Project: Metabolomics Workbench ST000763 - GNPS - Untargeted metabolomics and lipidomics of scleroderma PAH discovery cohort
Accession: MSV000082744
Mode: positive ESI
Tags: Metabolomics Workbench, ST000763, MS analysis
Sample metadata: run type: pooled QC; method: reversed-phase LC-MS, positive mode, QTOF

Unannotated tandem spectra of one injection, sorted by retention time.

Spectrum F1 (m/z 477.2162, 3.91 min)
147.0130:37 165.0330:100 183.0428:142 215.0864:30 229.0035:339 326.9659:166 379.1000:60 379.1185:172 435.1692:999 477.2145:735

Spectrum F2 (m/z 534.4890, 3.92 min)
100.1149:611 183.0404:167 368.9995:185 369.0182:224 397.0426:417 411.1224:139 436.1779:337 439.1232:999 517.2292:125 534.4903:690

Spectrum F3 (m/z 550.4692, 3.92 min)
100.1153:172 113.0982:97 317.1094:241 318.1015:107 318.1259:56 451.2276:89 490.2561:531 515.4467:71 533.4553:999 550.4628:196

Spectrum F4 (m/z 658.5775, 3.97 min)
100.1135:386 268.1922:78 318.1745:142 320.2069:154 473.2588:83 597.4492:70 598.4216:999 598.4406:168 641.4264:97 658.5736:941

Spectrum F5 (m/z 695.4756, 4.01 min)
219.1700:300 242.1178:101 269.0952:142 395.2010:129 489.1730:353 580.5170:83 580.5474:999 678.4609:281 678.4847:281 695.4756:102

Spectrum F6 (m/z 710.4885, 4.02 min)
59.0603:42 59.0668:167 100.1131:999 133.0650:314 331.2987:297 531.2697:377 599.0402:400 612.4014:539 666.3979:281 693.3781:717

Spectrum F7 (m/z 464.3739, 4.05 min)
73.0493:99 74.0988:977 112.0824:31 207.0321:417 267.0030:498 281.0393:146 281.0521:486 355.0694:999 447.1136:123 447.1419:184

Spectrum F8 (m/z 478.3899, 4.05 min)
70.0692:23 88.0762:375 88.1131:999 478.3843:890

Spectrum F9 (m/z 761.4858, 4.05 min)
179.1053:48 203.1398:20 219.1745:986 632.3288:24 688.3958:44 744.4577:124 761.4842:999

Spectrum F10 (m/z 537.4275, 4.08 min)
59.0650:127 281.0555:35 337.2045:51 342.0137:26 361.0948:26 442.1428:35 477.3318:163 479.3672:24 504.1048:50 537.4276:999

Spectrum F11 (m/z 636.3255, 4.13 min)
361.1591:34 619.2972:999 636.3269:175

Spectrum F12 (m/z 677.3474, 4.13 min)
558.1596:69 616.1778:109 617.1812:999 617.2267:73 619.4218:61 677.3511:561

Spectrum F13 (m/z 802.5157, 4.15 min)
184.0727:91 742.2890:46 784.5659:47 802.5062:999

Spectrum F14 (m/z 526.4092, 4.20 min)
133.0635:152 177.0887:670 327.1708:65 327.1951:43 526.4074:999

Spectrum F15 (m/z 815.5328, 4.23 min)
88.0756:89 184.0751:91 185.0710:13 219.1831:29 581.2874:12 755.3492:54 755.3911:122 757.4881:27 759.3713:14 815.5439:999

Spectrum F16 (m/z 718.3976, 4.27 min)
83.0929:20 100.1134:135 184.0744:59 184.0843:22 622.1855:54 718.3994:999

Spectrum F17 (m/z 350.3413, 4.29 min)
84.0816:25 88.1157:13 100.1088:82 350.3409:999

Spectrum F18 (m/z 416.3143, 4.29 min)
88.0783:227 88.1117:999 135.0822:478 191.1427:420 247.2084:141 287.1606:394 287.1819:91 293.9713:184 295.9019:138 343.2211:99

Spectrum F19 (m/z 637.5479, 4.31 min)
59.0643:301 525.1776:986 581.2398:849 620.2887:999

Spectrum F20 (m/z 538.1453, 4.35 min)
190.9972:47 207.0317:476 223.0646:866 248.9866:20 281.0517:999 297.0859:122 299.0595:205 503.1098:216 521.1154:562 538.1387:342

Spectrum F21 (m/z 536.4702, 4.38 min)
281.0533:22 385.3040:26 419.3260:41 435.1725:14 519.2186:45 536.4674:999

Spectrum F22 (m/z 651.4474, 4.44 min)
86.0993:69 184.0758:999 185.0726:284 198.0923:411 219.1698:659 220.0736:165 416.2545:378 606.3206:46 634.3179:47

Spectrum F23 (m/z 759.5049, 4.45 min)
86.0986:41 177.1244:39 184.0742:999 185.0834:60 217.1670:43 219.1743:768 655.4088:85 697.3926:155 699.4067:156 742.4657:120

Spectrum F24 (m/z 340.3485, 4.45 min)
70.0776:21 81.0740:18 84.0938:22 126.1047:25 139.1441:23 150.1320:36 241.1486:30 256.2490:31 323.3291:92 340.3502:999

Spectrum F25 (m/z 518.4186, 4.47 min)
100.1137:714 102.0947:85 360.3170:339 360.3309:999 474.2330:552 518.4237:642

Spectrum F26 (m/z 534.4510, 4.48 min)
100.1097:222 357.0597:352 361.3309:253 397.0361:265 397.0450:371 427.1001:385 433.1671:286 435.3508:999 517.1619:302 517.2311:242

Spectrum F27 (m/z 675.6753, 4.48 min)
135.1153:20 184.0735:479 185.0766:176 186.0766:76 303.3071:46 321.3170:91 338.3429:999 657.5192:23 675.6733:398

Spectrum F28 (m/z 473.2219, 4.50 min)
147.0206:111 147.1168:35 165.0315:45 210.9926:32 229.0026:46 305.0337:54 361.0988:104 417.1602:999 473.2226:434

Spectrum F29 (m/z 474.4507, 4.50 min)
147.0205:95 148.0247:25 165.0316:40 229.0018:38 305.0343:32 306.0377:31 361.0978:47 362.1015:78 417.1608:222 418.1641:999

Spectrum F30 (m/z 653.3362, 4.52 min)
117.0086:6 189.0278:9 245.0969:28 353.1930:67 383.1928:29 383.2108:12 391.1103:20 391.1213:20 447.1660:170 653.3402:999

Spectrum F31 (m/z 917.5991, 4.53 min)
100.1141:228 101.1122:457 857.5223:999

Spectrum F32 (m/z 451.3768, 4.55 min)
59.0667:44 167.1005:21 434.1624:205 451.3735:999

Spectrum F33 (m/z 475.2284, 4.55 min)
147.0240:30 148.0236:32 159.0784:26 361.0905:35 362.1008:40 363.1021:48 417.1635:45 418.1618:328 419.1682:999 475.2274:622

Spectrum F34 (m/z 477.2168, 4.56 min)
213.1648:50 215.1434:96 223.0523:144 271.2062:143 279.1143:259 305.0323:117 335.1778:493 361.0959:365 417.1583:999 477.2160:60

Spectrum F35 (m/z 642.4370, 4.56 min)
119.0852:181 239.2407:50 385.2968:174 487.3384:119 487.3620:36 505.3555:225 607.4045:31 625.3299:34 625.4089:999 642.4397:466

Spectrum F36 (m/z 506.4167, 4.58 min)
88.0757:33 88.1118:176 88.1181:33 241.0735:81 321.0289:235 335.1774:32 377.0975:702 433.1656:73 489.1905:39 489.2171:999

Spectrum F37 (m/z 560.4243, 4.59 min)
88.0790:37 88.1158:147 473.3224:86 560.4201:999

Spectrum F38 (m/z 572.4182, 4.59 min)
100.1151:283 361.1891:156 417.1611:210 473.3132:45 473.3347:134 572.4257:999

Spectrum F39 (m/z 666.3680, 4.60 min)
279.1158:21 335.1763:23 433.1559:30 453.1245:31 509.1865:119 565.2510:77 621.3117:970 666.3704:999

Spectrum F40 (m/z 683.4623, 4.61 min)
336.1839:21 454.1287:23 509.1816:28 510.1895:82 511.1932:132 566.2529:53 567.2564:144 621.3082:40 622.3161:160 623.3169:999

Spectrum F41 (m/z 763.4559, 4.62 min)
143.1200:59 143.1550:999 643.2975:36 703.3023:178 763.4598:307

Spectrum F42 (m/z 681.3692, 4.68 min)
223.0527:50 271.2074:45 279.1154:59 335.1784:80 453.1240:98 509.1873:341 565.2494:269 621.3113:999 681.3681:49

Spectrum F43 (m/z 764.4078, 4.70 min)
143.1546:302 144.1568:93 509.1846:227 565.2419:136 565.2642:46 621.3070:999 644.2990:52 663.3285:151 704.2950:99 746.5062:37

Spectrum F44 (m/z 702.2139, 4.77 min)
223.0643:161 266.9992:159 281.0507:199 341.0191:313 355.0706:663 371.1021:533 429.0913:421 445.1223:429 667.1769:100 702.2147:999

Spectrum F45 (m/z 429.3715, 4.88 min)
88.0769:139 88.1140:139 89.1145:27 100.1113:170 101.1168:235 133.0634:130 165.0907:999 222.9783:42 278.9511:189 429.3670:659

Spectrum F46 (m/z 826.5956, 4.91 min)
184.0737:227 767.4573:22 808.5820:885 826.5907:999

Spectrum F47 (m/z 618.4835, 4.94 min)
88.1118:27 104.1068:33 132.1575:7 184.0693:26 618.4830:999

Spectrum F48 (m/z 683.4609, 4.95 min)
510.1840:48 511.1919:75 567.2435:137 610.2644:82 623.3199:628 623.3562:86 623.4312:231 666.3503:51 666.3710:51 683.4683:999

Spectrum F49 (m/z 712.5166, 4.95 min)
59.0623:12 88.1139:74 184.0759:46 625.4116:40 712.5085:999

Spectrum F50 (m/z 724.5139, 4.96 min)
100.1137:42 102.1284:25 184.0741:13 505.3528:13 623.3079:12 625.4200:40 636.3392:11 665.4157:26 683.2267:230 724.5185:999

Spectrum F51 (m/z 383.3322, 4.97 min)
157.0976:71 322.9674:34 324.1747:68 383.3313:999

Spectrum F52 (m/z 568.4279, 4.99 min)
108.0872:23 121.1044:8 145.0978:9 171.1178:29 175.1505:39 289.1968:25 476.3735:164 551.3107:51 551.3256:57 568.4261:999

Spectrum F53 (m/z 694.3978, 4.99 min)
59.0605:10 74.0988:84 100.1130:9 579.5347:323 616.1841:32 694.3951:999

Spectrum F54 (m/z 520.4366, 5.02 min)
70.0687:124 88.0789:546 88.1128:999 184.0672:201 421.2584:304 503.3017:443 520.4408:338

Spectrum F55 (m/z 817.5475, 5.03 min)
219.1750:216 470.2294:70 576.2674:178 632.3346:374 688.3973:682 713.4941:217 744.4630:173 757.5460:102 800.5143:110 817.5424:999

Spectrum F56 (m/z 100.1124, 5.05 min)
53.0420:43 55.0572:999 83.0877:686 100.1149:722

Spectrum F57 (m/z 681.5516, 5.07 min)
468.4780:45 492.4719:32 498.4883:210 509.1890:109 565.2354:93 621.3065:263 622.4801:340 639.3130:55 664.4526:33 681.5507:999

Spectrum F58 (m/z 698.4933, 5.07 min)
146.9825:36 475.4715:45 514.4597:137 515.4644:660 638.4571:140 639.4504:999 696.3494:29

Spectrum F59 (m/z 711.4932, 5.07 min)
59.0639:49 711.4971:999

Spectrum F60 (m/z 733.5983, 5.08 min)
184.0732:274 675.5443:999 733.5922:148
